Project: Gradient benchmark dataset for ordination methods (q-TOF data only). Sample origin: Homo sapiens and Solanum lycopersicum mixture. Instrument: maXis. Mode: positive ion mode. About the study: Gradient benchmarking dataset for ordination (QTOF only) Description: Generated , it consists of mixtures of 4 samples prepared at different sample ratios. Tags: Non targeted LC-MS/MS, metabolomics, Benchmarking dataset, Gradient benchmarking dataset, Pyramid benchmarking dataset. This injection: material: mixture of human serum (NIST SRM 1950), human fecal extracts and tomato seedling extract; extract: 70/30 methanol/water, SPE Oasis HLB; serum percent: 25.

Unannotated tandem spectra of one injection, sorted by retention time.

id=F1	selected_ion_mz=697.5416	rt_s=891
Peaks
184.076	0.064
201.161	0.065
264.265	0.147
313.275	0.064
321.240	0.341
322.241	0.068
323.252	0.400
324.262	0.059
336.323	0.066
366.114	0.060
397.271	0.548
399.280	0.071
414.296	0.071
571.473	0.076
574.489	0.068
575.503	0.152
695.520	0.367
697.533	1.000
END

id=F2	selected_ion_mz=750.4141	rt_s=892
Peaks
123.050	0.038
129.093	0.038
131.069	0.040
148.982	0.053
157.123	0.039
189.049	0.041
231.207	0.037
261.036	0.047
477.254	0.041
494.493	0.043
683.516	0.049
693.343	0.051
709.270	0.037
709.375	1.000
710.384	0.442
711.380	0.624
712.388	0.150
750.408	0.067
END

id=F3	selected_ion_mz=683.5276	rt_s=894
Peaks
107.085	0.043
109.101	0.055
125.023	0.052
261.223	0.071
311.256	0.037
317.245	0.061
401.196	0.033
401.267	1.000
402.270	0.249
403.280	0.167
404.288	0.060
510.487	0.047
571.470	0.046
572.490	0.043
573.487	0.151
574.488	0.036
683.520	0.826
END

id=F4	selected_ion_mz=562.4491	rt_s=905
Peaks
252.270	0.030
264.266	0.042
281.296	0.174
282.280	1.000
299.304	0.135
309.328	0.192
310.310	0.873
311.314	0.063
327.339	0.169
334.242	0.088
352.254	0.058
END

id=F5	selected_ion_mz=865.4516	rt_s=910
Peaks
98.069	0.033
117.090	0.067
195.136	0.031
253.163	0.034
269.141	0.032
275.211	0.034
323.248	0.058
439.202	0.031
527.404	0.038
623.478	0.037
697.461	0.073
697.537	1.000
698.540	0.419
699.555	0.123
END

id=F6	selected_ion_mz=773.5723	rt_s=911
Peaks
123.044	0.016
163.157	0.016
184.075	0.020
188.998	0.016
206.185	0.016
251.872	0.017
342.301	0.022
357.280	0.040
358.281	0.060
415.279	0.154
416.296	0.037
417.292	0.018
433.297	0.021
464.213	0.016
606.417	0.028
716.567	0.021
771.541	0.031
773.564	1.000
END

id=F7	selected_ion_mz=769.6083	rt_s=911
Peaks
149.132	0.049
163.148	0.043
189.168	0.037
195.135	0.063
221.157	0.055
275.200	0.047
321.260	0.040
339.267	0.045
341.286	0.072
357.279	1.000
358.288	0.214
359.294	0.323
360.298	0.079
369.190	0.038
389.255	0.040
415.276	0.050
715.565	0.072
767.577	0.051
END

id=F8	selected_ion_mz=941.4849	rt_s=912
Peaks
301.120	0.036
337.107	0.032
356.290	0.031
415.281	0.057
416.284	0.056
606.425	0.037
773.458	0.035
773.570	1.000
774.572	0.473
775.565	0.115
895.482	0.065
END

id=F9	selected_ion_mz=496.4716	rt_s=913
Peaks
80.046	0.033
82.062	0.032
95.087	0.038
111.079	0.038
142.035	0.031
224.216	0.034
224.242	0.177
225.242	0.076
236.238	1.000
237.244	0.151
254.249	0.117
278.281	0.035
290.190	0.031
325.133	0.035
337.231	0.035
494.476	0.030
END

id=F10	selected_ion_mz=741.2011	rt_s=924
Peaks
149.044	0.365
167.056	0.420
225.041	0.290
239.093	0.435
240.092	0.185
262.253	0.153
281.053	0.332
285.008	0.132
299.063	1.000
300.061	0.379
301.062	0.143
341.024	0.133
344.979	0.250
355.070	0.145
359.027	0.721
360.023	0.219
361.026	0.164
415.038	0.382
END

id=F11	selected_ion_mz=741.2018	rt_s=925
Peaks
149.045	0.165
167.055	0.474
225.042	0.253
239.095	0.330
240.097	0.098
281.052	0.239
285.007	0.104
299.062	1.000
300.064	0.239
301.060	0.130
341.018	0.127
344.982	0.152
355.069	0.161
359.029	0.513
360.031	0.165
415.037	0.254
416.035	0.089
429.091	0.096
END

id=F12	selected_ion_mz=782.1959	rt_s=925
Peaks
223.063	0.084
225.054	0.069
283.050	0.050
286.010	0.062
299.062	0.134
300.061	0.096
301.057	0.083
302.057	0.058
355.071	0.100
356.073	0.113
357.068	0.292
358.070	0.109
359.027	0.061
360.032	0.063
361.026	0.124
362.030	0.070
373.100	0.050
782.185	1.000
END

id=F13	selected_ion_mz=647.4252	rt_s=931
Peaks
115.961	0.072
138.087	0.078
146.060	0.060
165.054	0.068
238.188	0.075
279.046	0.065
334.171	0.063
347.256	0.066
423.172	0.184
441.287	0.083
479.232	0.113
535.292	0.184
557.439	0.065
560.031	0.062
591.363	0.172
592.365	0.115
644.497	0.066
647.427	1.000
END

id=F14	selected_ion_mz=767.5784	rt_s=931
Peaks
126.026	0.226
163.151	0.087
208.065	0.131
231.169	0.078
267.075	0.077
276.129	0.096
302.139	0.095
323.275	0.315
341.283	0.315
342.259	0.072
342.290	0.076
344.190	0.100
466.300	1.000
467.303	0.273
597.445	0.252
598.455	0.086
707.543	0.083
767.578	0.195
END

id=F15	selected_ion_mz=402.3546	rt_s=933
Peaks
97.099	0.050
109.067	0.060
121.064	0.099
121.099	0.051
136.052	0.295
137.037	0.114
137.060	0.861
138.067	0.229
139.072	0.078
149.094	0.072
150.069	0.210
163.077	0.115
177.092	1.000
178.092	0.132
191.109	0.127
229.916	0.049
400.321	0.062
402.351	0.214
END

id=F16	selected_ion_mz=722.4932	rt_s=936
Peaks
148.999	0.195
439.201	0.145
440.211	0.117
495.172	0.046
495.267	0.826
496.269	0.267
551.329	1.000
552.330	0.302
553.335	0.065
575.503	0.117
597.484	0.104
607.392	0.562
608.391	0.283
609.401	0.061
663.393	0.064
663.454	0.350
664.458	0.156
685.435	0.194
END

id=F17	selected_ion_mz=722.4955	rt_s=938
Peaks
148.998	0.063
383.142	0.036
439.203	0.163
440.203	0.070
495.268	1.000
496.270	0.250
497.269	0.055
551.231	0.034
551.328	0.989
552.334	0.368
553.336	0.055
607.389	0.740
608.394	0.351
609.398	0.081
663.453	0.357
664.456	0.181
665.462	0.038
685.432	0.211
END

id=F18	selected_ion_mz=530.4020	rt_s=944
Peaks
111.116	0.055
138.103	0.036
147.073	0.058
149.095	0.062
164.059	0.040
164.084	0.306
165.091	1.000
166.097	0.110
205.119	0.109
219.132	0.035
238.254	0.113
256.256	0.088
265.110	0.291
266.118	0.065
430.380	0.416
431.342	0.036
431.395	0.131
510.487	0.065
END

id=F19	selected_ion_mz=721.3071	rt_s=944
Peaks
148.999	0.055
383.140	0.047
439.205	0.200
495.266	0.958
496.271	0.270
497.276	0.039
551.238	0.031
551.329	1.000
552.332	0.294
553.387	0.167
554.387	0.096
597.485	0.038
607.392	0.729
608.396	0.336
663.455	0.390
664.458	0.178
END

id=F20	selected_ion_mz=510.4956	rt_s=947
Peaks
110.074	0.054
167.072	0.064
209.080	0.073
209.112	0.057
222.218	0.061
236.233	0.178
238.251	0.089
250.254	0.657
251.254	0.127
252.267	0.166
256.265	0.104
264.269	1.000
265.273	0.189
268.265	0.075
282.281	0.295
295.157	0.054
428.181	0.067
449.788	0.054
END

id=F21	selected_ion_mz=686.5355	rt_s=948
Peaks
121.099	0.255
163.149	0.192
199.148	0.233
227.140	0.180
245.153	0.295
309.259	1.000
310.257	0.178
313.271	0.276
337.251	0.605
338.260	0.234
355.263	0.844
356.275	0.188
412.284	0.194
430.301	0.300
573.483	0.327
574.496	0.191
575.503	0.562
576.502	0.176
END

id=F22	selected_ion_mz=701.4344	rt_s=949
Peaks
121.101	0.096
123.081	0.083
161.130	0.079
175.145	0.095
183.043	0.140
184.070	0.096
197.078	0.057
239.246	0.071
263.229	0.057
313.278	0.157
573.485	0.149
574.497	0.062
575.499	0.714
576.514	0.284
587.512	0.057
593.450	0.058
698.569	0.084
701.428	1.000
END

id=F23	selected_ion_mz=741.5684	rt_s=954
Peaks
175.138	0.057
186.105	0.052
204.950	0.044
225.049	0.054
293.132	0.063
298.337	0.047
301.081	0.043
303.066	0.049
308.302	0.043
355.134	0.053
379.277	0.057
380.307	0.044
483.256	0.045
571.489	0.047
575.474	0.044
738.587	0.058
739.576	0.057
741.568	1.000
END

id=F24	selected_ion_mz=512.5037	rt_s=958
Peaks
95.084	0.048
107.081	0.054
208.208	0.246
224.234	0.049
236.239	1.000
237.238	0.094
238.243	0.063
242.246	0.186
243.250	0.053
252.268	0.201
254.250	0.091
256.263	0.091
264.268	0.339
265.274	0.102
270.279	0.169
271.281	0.050
283.279	0.063
495.505	0.086
END

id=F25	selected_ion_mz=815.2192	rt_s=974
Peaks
149.046	0.104
167.056	0.287
168.057	0.094
225.041	0.286
239.094	0.780
281.053	0.195
285.011	0.404
299.062	1.000
300.063	0.253
344.979	0.145
355.070	0.878
356.069	0.315
357.074	0.139
359.030	0.374
360.028	0.115
361.030	0.096
415.036	0.187
418.993	0.163
END

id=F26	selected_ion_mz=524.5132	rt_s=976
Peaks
82.076	0.033
123.048	0.061
123.081	0.033
125.134	0.032
173.978	0.032
177.076	0.031
197.078	0.030
199.034	0.030
249.102	0.036
252.243	0.033
252.268	0.124
264.201	0.048
264.270	1.000
265.272	0.185
282.281	0.151
283.279	0.047
311.863	0.033
427.394	0.033
END

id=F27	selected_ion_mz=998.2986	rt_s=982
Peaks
167.056	0.156
223.065	0.179
239.094	0.074
281.052	0.102
299.064	0.352
300.064	0.160
301.060	0.097
355.071	1.000
356.069	0.321
357.070	0.122
359.025	0.392
360.029	0.083
371.102	0.209
372.102	0.086
373.079	0.124
429.092	0.232
430.089	0.150
445.115	0.080
END

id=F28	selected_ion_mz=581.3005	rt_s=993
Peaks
107.085	0.081
163.120	0.074
164.119	0.065
165.090	0.070
177.093	0.077
186.065	0.156
218.133	0.073
223.062	0.075
225.051	0.073
237.109	0.111
250.257	0.070
278.281	0.069
306.283	0.082
421.149	0.078
452.266	0.080
452.364	1.000
453.363	0.294
454.360	0.075
END

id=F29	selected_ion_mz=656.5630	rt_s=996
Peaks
100.077	0.047
175.148	0.045
207.140	0.044
219.038	0.041
254.284	0.047
264.272	0.044
280.264	0.054
282.278	0.562
283.286	0.059
311.151	0.040
355.258	0.085
356.267	0.052
377.259	0.098
622.519	0.049
638.571	0.049
639.578	0.041
654.554	0.056
656.556	1.000
END

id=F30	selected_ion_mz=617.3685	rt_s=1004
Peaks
185.078	0.165
203.112	0.166
205.124	0.213
219.174	0.815
220.180	0.366
244.185	0.172
331.967	0.255
340.207	0.163
351.122	0.349
352.839	0.163
413.970	0.170
425.079	0.185
455.992	0.383
461.177	0.174
477.980	0.451
540.001	1.000
558.023	0.320
615.588	0.682
END
